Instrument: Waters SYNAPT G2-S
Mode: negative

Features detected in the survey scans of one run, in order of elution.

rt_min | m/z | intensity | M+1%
9.79 | 309.248 | 3.1e2 | -
9.82 | 639.491 | 8.4e2 | 29
9.82 | 211.136 | 7.6e2 | -
9.82 | 408.196 | 5.6e2 | -
9.82 | 412.101 | 4.3e2 | -
9.82 | 561.496 | 4.3e2 | -
9.82 | 732.179 | 4.0e2 | -
9.82 | 475.151 | 3.5e2 | -
9.82 | 328.907 | 3.1e2 | -
9.83 | 664.429 | 9.1e2 | -
9.83 | 866.639 | 4.4e2 | -
9.83 | 397.169 | 3.8e2 | -
9.83 | 655.448 | 3.7e2 | -
9.83 | 513.316 | 3.7e2 | -
9.83 | 353.183 | 3.6e2 | -
9.85 | 409.277 | 4.4e2 | -
9.85 | 217.857 | 2.3e2 | -
9.87 | 322.250 | 7.7e2 | -
9.87 | 354.223 | 3.7e2 | -
9.87 | 378.279 | 2.6e2 | -
9.90 | 479.078 | 2.9e2 | -
9.92 | 683.438 | 4.4e2 | -
9.92 | 269.252 | 2.4e2 | -
